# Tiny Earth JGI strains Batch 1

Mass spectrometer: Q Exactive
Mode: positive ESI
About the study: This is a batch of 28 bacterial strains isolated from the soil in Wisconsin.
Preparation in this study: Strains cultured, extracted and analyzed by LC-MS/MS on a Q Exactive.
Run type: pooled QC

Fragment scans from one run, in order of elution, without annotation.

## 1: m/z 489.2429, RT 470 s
mz = 230.1164 229.1576 183.1517 155.0836 136.0776 129.1041 127.0885 120.0826 116.0724 110.0731 86.0981 84.0825 84.0461 72.0823 71.0700 70.0667
I(rel) = 43 270 52 81 42 43 77 145 57 56 151 50 42 126 45 999

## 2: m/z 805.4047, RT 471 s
mz = 344.1867 229.1583 227.1063 226.1222 217.1370 215.1425 199.1110 183.1523 169.1364 155.0841 136.0780 129.1045 120.0830 115.0887 110.0734 86.0983 72.0826 70.0669
I(rel) = 113 64 91 88 91 51 69 79 58 55 65 51 108 49 74 118 105 999

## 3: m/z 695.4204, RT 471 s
mz = 428.2188 244.1324 229.1578 226.1217 195.1156 183.1519 120.0827 115.0885 110.0732 104.0547 101.0728 98.0619 86.0982 84.0461 72.0824 71.0701 70.0668 56.0511
I(rel) = 43 59 53 66 42 68 178 54 114 59 67 48 99 70 118 45 999 47

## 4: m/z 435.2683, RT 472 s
mz = 230.1165 229.1576 183.1518 155.0837 136.0777 129.1042 127.0885 120.0827 116.0725 110.0732 86.0982 84.0825 84.0461 72.0824 71.0701 70.0668
I(rel) = 47 259 41 70 40 53 53 134 66 53 199 59 51 175 42 999

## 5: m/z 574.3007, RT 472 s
mz = 244.1323 230.1165 229.1577 226.1217 183.1518 155.0837 136.0777 129.1042 127.0885 120.0827 110.0732 86.0981 84.0825 84.0461 72.0824 71.0701 70.0668
I(rel) = 44 40 216 42 60 82 42 41 82 141 57 115 44 45 106 46 999

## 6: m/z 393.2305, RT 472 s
mz = 244.1322 230.1165 229.1577 183.1518 155.0836 136.0776 129.1042 127.0885 120.0827 116.0725 110.0731 86.0981 84.0825 84.0461 72.0824 71.0701 70.0668
I(rel) = 43 77 347 42 72 42 61 49 134 91 50 216 52 44 176 45 999

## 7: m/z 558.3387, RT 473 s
mz = 428.2192 244.1324 230.1166 229.1578 226.1218 183.1519 155.0837 136.0777 129.1042 127.0886 120.0827 110.0732 104.0547 86.0982 84.0825 72.0824 71.0701 70.0668
I(rel) = 41 44 47 278 46 64 116 50 45 102 146 55 42 120 43 109 42 999

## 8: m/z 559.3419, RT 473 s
mz = 229.1575 183.1517 155.0836 127.0885 120.0826 110.0731 86.0981 84.0825 84.0461 72.0823 71.0700 70.0667
I(rel) = 219 48 75 81 126 49 108 41 42 100 43 999

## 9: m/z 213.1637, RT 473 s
mz = 213.1629 143.1201 129.1044 120.0828 118.0883 116.0726 98.9773 86.0983 72.0825 71.0702 70.0669
I(rel) = 50 48 46 83 92 312 70 301 246 44 999

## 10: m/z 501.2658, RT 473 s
mz = 244.1324 230.1166 229.1578 217.1366 183.1519 155.0837 136.0777 129.1042 127.0886 120.0827 116.0725 110.0732 104.0547 86.0982 84.0825 72.0824 71.0701 70.0668
I(rel) = 46 58 299 42 58 112 45 48 83 150 60 67 41 154 48 136 44 999

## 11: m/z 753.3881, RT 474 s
mz = 344.1862 244.1328 229.1581 227.1061 226.1220 183.1522 136.0779 120.0829 115.0887 110.0733 104.0548 101.0729 98.0620 86.0983 84.0462 72.0825 71.0702 70.0669
I(rel) = 44 50 63 45 67 48 42 153 54 100 48 64 43 82 67 109 44 999

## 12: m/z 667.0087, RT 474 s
mz = 244.1325 229.1579 227.1059 226.1218 217.1367 183.1520 155.0838 129.1043 120.0827 115.0885 110.0732 104.0547 101.0728 86.0982 84.0825 84.0462 72.0824 70.0668
I(rel) = 67 71 46 68 55 83 46 48 167 48 96 52 59 109 47 64 117 999

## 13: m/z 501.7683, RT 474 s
mz = 244.1328 230.1171 229.1582 217.1370 183.1522 155.0840 136.0779 129.1044 127.0888 120.0829 116.0727 110.0734 104.0549 86.0983 84.0827 72.0825 71.0702 70.0669
I(rel) = 42 58 288 40 53 105 41 43 82 137 54 66 42 147 45 127 42 999

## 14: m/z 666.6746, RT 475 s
mz = 229.1580 183.1521 120.0829 110.0733 104.0549 101.0729 86.0983 84.0826 84.0463 72.0825 71.0702 70.0669 56.0512
I(rel) = 44 49 138 85 47 53 104 46 58 121 45 999 40

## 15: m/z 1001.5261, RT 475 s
mz = 428.2210 341.1875 337.2290 244.1332 235.1229 230.1174 229.1586 226.1225 217.1373 183.1525 155.0842 136.0781 120.0831 115.0889 110.0735 86.0984 84.0828 70.0670
I(rel) = 194 97 113 116 86 98 237 253 101 166 146 114 179 92 114 168 81 999

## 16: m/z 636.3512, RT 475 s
mz = 230.1166 229.1578 226.1217 217.1366 183.1519 136.0777 129.1042 120.0827 115.0885 110.0732 104.0547 101.0728 86.0982 84.0825 84.0461 72.0824 71.0701 70.0668
I(rel) = 41 58 55 40 57 40 43 140 46 83 46 47 111 49 54 134 44 999

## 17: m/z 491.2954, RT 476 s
mz = 230.1165 229.1577 183.1518 155.0837 127.0885 120.0827 116.0725 110.0731 86.0981 84.0825 72.0824 71.0701 70.0668
I(rel) = 63 301 53 85 81 127 56 55 145 44 118 44 999

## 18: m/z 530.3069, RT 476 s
mz = 344.1868 263.1432 244.1331 230.1173 229.1584 226.1223 217.1371 183.1524 155.0841 136.0780 129.1046 127.0889 120.0830 116.0728 110.0734 86.0984 72.0826 70.0670
I(rel) = 56 44 49 93 347 53 53 64 120 48 46 100 145 51 62 135 113 999

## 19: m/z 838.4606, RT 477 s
mz = 527.2899 344.1865 263.1431 261.1273 233.1320 227.1062 226.1221 217.1370 199.1109 197.1317 183.1522 169.1363 136.0779 120.0829 115.0887 86.0983 72.0825 70.0669
I(rel) = 56 83 75 54 58 70 102 71 50 72 56 112 105 92 61 75 115 999

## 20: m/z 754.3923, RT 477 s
mz = 344.1860 229.1580 227.1060 226.1219 217.1368 199.1108 169.1361 136.0778 120.0828 115.0886 110.0732 101.0729 98.0620 86.0982 84.0462 72.0825 71.0702 70.0669
I(rel) = 50 48 50 71 45 41 45 53 139 54 80 49 41 65 55 109 43 999

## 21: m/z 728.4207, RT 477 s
mz = 344.1857 244.1324 229.1578 227.1058 226.1217 199.1106 169.1360 136.0777 120.0827 115.0885 110.0732 101.0728 98.0619 86.0982 84.0461 72.0824 71.0701 70.0668
I(rel) = 59 42 46 55 77 43 44 51 152 55 83 53 43 68 57 114 44 999

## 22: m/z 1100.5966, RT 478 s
mz = 751.3788 594.3347 428.2213 365.2245 337.2291 245.1329 244.1334 235.1230 230.1175 229.1587 226.1226 217.1374 183.1526 155.0843 136.0782 120.0832 110.0736 86.0985
I(rel) = 309 346 647 360 550 343 339 341 530 999 754 439 753 750 447 691 433 532

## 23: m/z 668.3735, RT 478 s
mz = 344.1855 244.1324 229.1578 227.1058 226.1218 217.1366 183.1519 120.0828 115.0886 110.0732 101.0728 86.0982 84.0825 84.0462 72.0824 71.0701 70.0668
I(rel) = 55 40 48 53 61 45 51 150 51 80 45 92 41 50 105 45 999

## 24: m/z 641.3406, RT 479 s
mz = 344.1852 230.1166 227.1058 226.1217 183.1519 129.1042 120.0827 115.0885 110.0732 86.0982 84.0825 84.0462 72.0824 71.0701 70.0668
I(rel) = 47 56 45 64 42 42 124 48 65 98 50 48 118 43 999

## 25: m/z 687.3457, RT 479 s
mz = 344.1856 244.1324 229.1578 227.1058 226.1217 217.1366 199.1106 183.1519 141.1043 120.0827 115.0885 110.0732 101.0728 86.0982 84.0461 72.0824 71.0701 70.0668
I(rel) = 82 45 48 76 55 52 51 48 50 167 45 79 42 91 51 106 46 999

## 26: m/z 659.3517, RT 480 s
mz = 428.2207 344.1870 244.1332 229.1585 227.1065 226.1224 217.1372 199.1112 183.1524 129.1046 120.0831 110.0735 101.0731 86.0984 84.0828 84.0464 72.0827 70.0670
I(rel) = 45 109 61 90 95 67 68 61 74 62 175 85 46 121 59 46 112 999

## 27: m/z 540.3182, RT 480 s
mz = 230.1166 229.1577 226.1217 155.0837 129.1042 127.0885 120.0827 86.0981 84.0825 72.0824 71.0701 70.0668
I(rel) = 242 196 69 72 60 62 84 112 47 112 43 999

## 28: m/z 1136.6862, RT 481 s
mz = 1136.6855 594.3345 468.2529 428.2210 365.2243 339.2083 337.2289 230.1174 229.1586 226.1225 217.1373 183.1525 169.1366 155.0842 136.0781 120.0831 115.0889 86.0984
I(rel) = 507 289 337 385 266 356 436 404 570 999 298 597 251 564 350 385 253 345

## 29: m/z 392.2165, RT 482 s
mz = 231.1203 230.1166 229.1579 213.0901 129.1043 120.0828 116.0726 86.0982 84.0826 72.0824 71.0701 70.0668
I(rel) = 52 574 210 50 82 70 54 131 62 173 44 999

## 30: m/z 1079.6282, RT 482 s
mz = 594.3341 468.2529 428.2211 365.2242 339.2083 337.2289 230.1174 229.1585 226.1225 217.1373 183.1525 169.1365 155.0842 136.0781 120.0831 115.0889 110.0735 86.0984
I(rel) = 236 324 398 231 338 350 376 481 999 238 512 230 449 279 345 237 208 360

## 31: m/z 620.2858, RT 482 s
mz = 230.1159 226.1210 129.1040 86.0981 84.0824 84.0461 72.0823 71.0700 70.0667
I(rel) = 163 42 45 81 84 48 100 44 999

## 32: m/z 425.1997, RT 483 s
mz = 230.1167 229.1579 213.0901 133.0629 129.1043 120.0828 86.0982 84.0826 72.0824 71.0701 70.0668
I(rel) = 417 138 47 41 71 56 110 66 136 44 999

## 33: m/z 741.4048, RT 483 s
mz = 344.1860 244.1326 229.1580 227.1060 226.1219 217.1367 199.1108 183.1520 120.0828 115.0886 110.0732 104.0548 101.0729 86.0982 84.0462 72.0825 71.0702 70.0669
I(rel) = 76 41 81 64 88 50 49 50 150 59 103 47 59 90 62 99 45 999

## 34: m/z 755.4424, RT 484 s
mz = 344.1862 244.1327 229.1581 227.1061 226.1221 217.1369 199.1109 183.1521 120.0829 115.0887 110.0733 104.0548 101.0729 86.0983 84.0462 72.0825 71.0702 70.0669
I(rel) = 71 46 94 69 98 53 49 56 158 62 102 49 59 102 60 100 45 999

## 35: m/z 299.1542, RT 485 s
mz = 231.1201 230.1165 229.1578 213.0900 133.0628 129.1042 120.0827 116.0725 86.0982 84.0825 72.0824 70.0668
I(rel) = 93 999 305 45 44 102 65 110 157 41 219 858

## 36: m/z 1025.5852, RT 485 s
mz = 680.4068 581.3372 469.2551 468.2519 339.2075 243.1374 227.1256 226.1219 215.1423 198.1268 197.1315 183.1521 129.1043 115.0886 101.0728 86.0982 84.0826 84.0462
I(rel) = 107 104 67 234 271 97 124 999 70 190 96 127 144 344 113 177 240 80

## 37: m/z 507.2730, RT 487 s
mz = 230.1163 229.1575 129.1042 120.0827 86.0982 84.0825 72.0824 71.0701 70.0668
I(rel) = 244 94 46 51 90 58 106 44 999

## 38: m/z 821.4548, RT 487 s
mz = 344.1867 227.1065 226.1224 217.1372 199.1112 183.1524 169.1365 155.0842 120.0831 115.0888 110.0735 101.0731 86.0984 84.0828 84.0464 72.0826 71.0703 70.0670
I(rel) = 88 75 108 71 61 60 44 45 100 56 58 52 111 53 46 86 46 999

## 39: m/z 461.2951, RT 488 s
mz = 230.1165 229.1577 129.1042 120.0827 116.0725 86.0982 84.0825 72.0824 71.0701 70.0668
I(rel) = 318 173 60 74 44 122 52 127 43 999

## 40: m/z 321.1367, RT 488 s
mz = 230.1165 229.1577 129.1043 120.0828 116.0726 86.0982 84.0826 72.0825 71.0702 70.0668
I(rel) = 491 283 69 81 136 182 42 238 45 999

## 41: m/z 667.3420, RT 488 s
mz = 229.1579 217.1367 120.0829 110.0733 101.0729 86.0983 84.0826 84.0462 72.0825 71.0702 70.0669
I(rel) = 49 44 132 76 45 103 49 53 98 43 999

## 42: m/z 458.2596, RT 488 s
mz = 230.1169 229.1580 226.1220 217.1368 183.1521 129.1044 127.0887 120.0828 116.0727 110.0733 86.0983 84.0826 72.0824 71.0702 70.0669
I(rel) = 316 231 44 47 45 60 42 92 59 42 132 47 132 44 999

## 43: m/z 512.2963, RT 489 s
mz = 230.1165 229.1576 129.1042 120.0827 86.0982 84.0825 72.0824 71.0701 70.0668
I(rel) = 189 143 43 71 97 52 107 45 999

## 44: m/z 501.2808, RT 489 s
mz = 230.1168 229.1580 226.1219 217.1368 183.1521 155.0839 129.1043 127.0887 120.0828 116.0726 110.0733 86.0982 84.0826 72.0825 71.0702 70.0669
I(rel) = 276 262 60 54 46 66 57 44 93 52 50 134 41 127 43 999

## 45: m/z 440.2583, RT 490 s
mz = 230.1166 229.1578 217.1366 183.1519 129.1042 127.0886 120.0827 116.0726 86.0982 84.0825 72.0824 71.0701 70.0668
I(rel) = 277 313 52 42 56 46 94 57 133 42 153 45 999

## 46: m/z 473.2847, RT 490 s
mz = 245.1322 230.1617 230.1171 229.1582 226.1222 217.1370 212.1064 183.1522 155.0840 129.1044 127.0888 120.0829 116.0727 110.0733 86.0983 72.0825 71.0702 70.0669
I(rel) = 43 45 323 389 64 66 48 50 73 61 52 100 61 43 136 129 46 999

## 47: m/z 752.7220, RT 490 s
mz = 344.1859 229.1581 226.1221 212.1063 120.0829 115.0887 110.0734 101.0730 86.0983 84.0463 72.0825 71.0702 70.0669
I(rel) = 45 123 44 63 107 44 78 50 77 58 87 45 999

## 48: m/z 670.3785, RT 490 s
mz = 344.1855 245.1318 244.1323 229.1577 227.1058 226.1217 217.1366 212.1060 183.1519 120.0827 116.0725 110.0732 101.0728 86.0982 84.0461 72.0824 71.0701 70.0668
I(rel) = 48 44 43 155 46 52 74 68 55 143 45 83 48 90 51 99 46 999

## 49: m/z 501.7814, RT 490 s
mz = 230.1165 229.1577 120.0828 86.0983 72.0825 71.0702 70.0669
I(rel) = 91 157 73 122 119 43 999

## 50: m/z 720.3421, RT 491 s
mz = 344.1856 229.1577 227.1058 226.1217 212.1060 183.1519 120.0827 115.0885 110.0732 101.0728 86.0982 84.0461 72.0824 71.0701 70.0668
I(rel) = 42 175 40 57 91 44 128 46 83 51 82 56 85 45 999

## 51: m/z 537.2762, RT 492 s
mz = 230.1167 229.1579 217.1367 212.1061 183.1520 127.0886 120.0828 86.0982 72.0824 71.0701 70.0668
I(rel) = 79 282 54 51 42 51 95 105 99 45 999

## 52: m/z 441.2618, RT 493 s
mz = 230.1612 230.1166 229.1577 217.1366 212.1060 155.0838 129.1042 127.0886 120.0827 116.0725 110.0732 86.0982 84.0825 84.0462 72.0824 71.0701 70.0668
I(rel) = 42 112 380 55 48 45 45 40 103 60 43 165 40 40 166 45 999

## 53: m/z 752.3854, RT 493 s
mz = 344.1859 229.1581 227.1060 226.1220 217.1368 212.1062 120.0829 115.0887 110.0733 101.0729 86.0983 84.0462 72.0825 71.0702 70.0669
I(rel) = 55 148 45 56 40 75 121 54 87 50 76 58 86 42 999

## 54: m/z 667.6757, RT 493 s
mz = 344.1855 244.1324 229.1578 227.1058 226.1218 217.1366 212.1060 183.1519 120.0827 115.0885 110.0732 104.0547 101.0728 86.0982 84.0462 72.0824 71.0701 70.0668
I(rel) = 50 50 133 48 55 67 51 50 134 46 87 42 50 98 56 105 44 999

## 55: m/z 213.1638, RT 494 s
mz = 213.1633 211.1476 201.1269 185.1680 171.1158 168.1412 143.1204 140.1458 129.1046 120.0830 118.0885 116.0729 106.0520 102.0571 98.9775 86.0984 72.0826 70.0670
I(rel) = 218 44 57 102 59 83 67 104 87 97 368 467 47 64 91 569 687 999

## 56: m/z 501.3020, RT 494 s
mz = 245.1320 244.1326 230.1169 229.1580 226.1220 217.1368 215.1423 183.1521 155.0839 136.0778 129.1043 127.0887 120.0828 116.0726 110.0733 86.0982 72.0825 70.0669
I(rel) = 49 49 113 374 59 72 49 56 87 49 57 63 126 67 67 201 152 999

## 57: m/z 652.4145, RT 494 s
mz = 344.1854 244.1323 230.1165 229.1577 226.1217 217.1365 183.1519 129.1042 120.0827 115.0885 110.0732 101.0728 86.0982 84.0825 84.0461 72.0824 71.0701 70.0668
I(rel) = 44 42 47 83 57 52 45 42 124 47 78 46 107 48 53 115 45 999

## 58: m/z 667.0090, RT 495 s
mz = 344.1857 244.1325 229.1579 227.1060 226.1219 217.1367 183.1520 120.0828 115.0886 110.0732 104.0548 101.0729 86.0982 84.0826 84.0462 72.0825 71.0702 70.0668
I(rel) = 52 54 85 53 61 69 50 139 45 85 41 54 101 41 61 119 45 999

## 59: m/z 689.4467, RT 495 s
mz = 344.1856 245.1320 244.1324 229.1578 227.1058 226.1218 217.1366 183.1519 120.0827 115.0886 110.0732 104.0547 101.0728 86.0982 84.0462 72.0824 71.0701 70.0668
I(rel) = 60 40 55 70 57 67 68 43 142 54 99 46 59 93 64 115 43 999

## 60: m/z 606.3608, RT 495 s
mz = 229.1575 155.0836 127.0885 120.0826 110.0731 86.0981 84.0461 72.0823 71.0700 70.0667
I(rel) = 140 51 64 119 54 101 44 101 46 999
